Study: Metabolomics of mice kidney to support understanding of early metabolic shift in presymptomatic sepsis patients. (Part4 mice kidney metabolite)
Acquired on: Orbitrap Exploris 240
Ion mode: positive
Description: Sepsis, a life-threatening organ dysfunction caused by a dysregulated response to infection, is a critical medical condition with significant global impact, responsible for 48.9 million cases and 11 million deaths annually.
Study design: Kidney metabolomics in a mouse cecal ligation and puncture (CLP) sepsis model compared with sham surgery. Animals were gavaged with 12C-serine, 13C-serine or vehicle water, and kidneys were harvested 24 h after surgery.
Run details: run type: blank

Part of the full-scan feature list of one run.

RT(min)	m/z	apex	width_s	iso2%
14.43	633.281	8.7e4	25	-
14.43	93.070	5.7e4	8	-
14.44	439.379	7.9e4	11	-
14.44	297.242	6.4e4	12	-
14.44	210.110	5.9e4	16	-
14.44	73.969	5.2e4	8	-
14.44	532.710	4.9e4	9	-
14.46	356.279	1.7e5	10	-
14.46	440.268	5.6e4	11	-
14.46	656.401	5.2e4	5	-
14.47	380.337	7.9e4	25	-
14.47	804.489	7.3e4	11	-
14.47	197.117	7.0e4	26	-
14.47	199.133	6.9e4	30	-
14.48	369.384	7.7e4	30	-
14.48	506.191	7.3e4	5	-
14.48	265.180	6.8e4	5	-
14.48	608.386	6.7e4	10	-
14.48	103.075	6.7e4	5	-
14.48	716.438	6.3e4	34	-
14.48	587.868	5.7e4	5	-
14.48	744.454	5.6e4	10	-
14.48	469.329	5.5e4	5	-
14.49	225.111	6.7e4	8	-
14.49	446.802	6.5e4	21	-
14.49	422.311	5.5e4	9	-
14.50	213.160	6.6e4	19	-
14.50	609.881	6.6e4	14	-
14.50	206.988	6.3e4	5	-
14.50	591.496	6.0e4	11	-
14.50	336.326	5.9e4	9	-
14.50	295.226	4.7e4	5	-
14.51	441.298	7.1e4	5	-
14.51	279.232	6.6e4	9	-
14.51	614.572	6.5e4	22	-
14.51	135.102	5.9e4	5	-
14.52	471.796	5.2e5	3	-
14.52	507.794	4.2e5	3	-
14.52	470.812	3.9e5	3	-
14.52	521.773	3.6e5	3	-
14.52	483.816	3.5e5	3	-
14.52	691.351	8.4e4	9	-
14.52	213.185	7.3e4	67	-
14.52	119.085	7.2e4	15	-
14.52	308.280	6.5e4	15	-
14.52	343.296	6.2e4	16	-
14.52	268.227	6.1e4	6	-
14.53	143.107	6.3e4	9	-
14.54	244.227	6.3e4	21	-
14.54	529.332	5.5e4	4	-
14.55	142.086	5.1e4	6	-
14.56	174.992	5.1e4	9	-
14.58	114.055	6.7e4	9	-
14.58	233.175	5.1e4	7	-
14.59	103.075	6.1e4	3	-
14.59	209.138	5.2e4	5	-
14.59	631.894	4.8e4	3	-
14.60	334.308	1.3e5	14	-
14.60	331.889	6.0e4	7	-
14.61	467.301	7.1e4	4	-
14.61	551.345	6.1e4	11	-
14.61	256.300	5.6e4	6	-
14.61	177.112	4.7e4	5	-
14.62	503.799	8.6e4	11	-
14.62	190.988	6.7e4	30	-
14.62	73.969	6.3e4	11	-
14.62	158.118	6.1e4	5	-
14.63	573.358	7.3e4	5	-
14.63	193.159	6.1e4	10	-
14.64	103.050	6.7e4	20	-
14.64	88.022	6.5e4	8	-
14.64	285.206	5.9e4	28	-
14.64	230.890	5.6e4	16	-
14.65	521.773	2.8e5	3	-
14.65	502.840	1.5e5	5	-
14.65	230.183	7.4e4	25	-
14.65	684.204	7.2e4	16	-
14.65	156.102	6.1e4	7	-
14.65	806.570	6.0e4	5	-
14.66	543.842	7.7e4	18	-
14.66	350.947	7.4e4	22	-
14.66	631.392	7.3e4	14	-
14.66	257.248	6.3e4	10	-
14.66	67.054	5.9e4	7	-
14.67	489.315	6.8e4	17	-
14.67	623.388	5.6e4	9	-
14.69	309.241	6.0e4	12	-
14.69	127.075	5.9e4	7	-
14.69	549.507	5.5e4	4	-
14.69	337.932	5.4e4	9	-
14.69	440.268	5.3e4	6	-
14.69	184.144	4.9e4	6	-
14.70	197.117	7.2e4	3	-
14.71	185.154	6.0e4	3	-
14.71	209.117	4.7e4	5	-
14.72	279.232	7.1e4	11	-
14.72	422.311	5.9e4	7	-
14.72	88.039	5.5e4	6	-
14.73	134.996	5.2e4	7	-
14.73	610.184	4.5e4	5	-
14.74	181.987	9.6e4	6	-
14.74	172.170	7.3e4	11	-
14.74	517.779	7.3e4	12	-
14.74	804.489	6.7e4	7	-
14.74	402.358	5.5e4	6	-
14.74	563.467	5.4e4	6	-
14.74	104.071	5.3e4	4	-
14.75	218.211	6.4e4	6	-
14.75	193.970	6.0e4	7	-
14.75	532.710	5.1e4	10	-
14.76	716.437	6.4e4	7	-
14.76	141.001	5.0e4	5	-
14.76	393.297	4.9e4	4	-
14.78	380.301	6.1e4	7	-
14.80	154.123	6.2e4	18	-
14.80	522.754	5.9e4	6	-
14.82	244.227	6.4e4	6	-
14.83	412.379	2.6e5	8	-
14.83	233.175	7.6e4	9	-
14.83	184.144	5.7e4	7	-
14.84	784.585	7.9e4	15	-
14.84	144.983	6.1e4	5	-
14.84	135.102	5.9e4	9	-
14.84	148.097	5.0e4	6	-
14.86	211.094	5.8e4	13	-
14.86	278.246	5.7e4	10	-
14.86	114.055	5.4e4	5	-
14.87	185.154	6.1e4	9	-
14.87	331.889	6.0e4	9	-
14.87	294.866	5.6e4	5	-
14.88	609.881	6.7e4	7	-
14.88	284.267	6.7e4	5	-
14.88	237.221	5.9e4	10	-
14.88	319.284	5.8e4	8	-
14.88	529.332	5.5e4	5	-
14.88	446.801	5.0e4	6	-
14.89	630.193	1.6e5	7	-
14.89	305.245	8.5e4	5	-
14.89	268.227	6.4e4	14	-
14.89	267.157	5.5e4	5	-
14.91	210.110	5.6e4	9	-
14.92	628.195	3.7e5	8	-
14.92	242.212	7.1e4	8	-
14.92	591.496	7.1e4	7	-
14.92	157.084	6.5e4	15	-
14.92	366.373	6.2e4	7	-
14.92	439.380	5.6e4	5	-
14.94	472.780	6.3e4	21	-
14.95	617.385	6.1e4	19	-
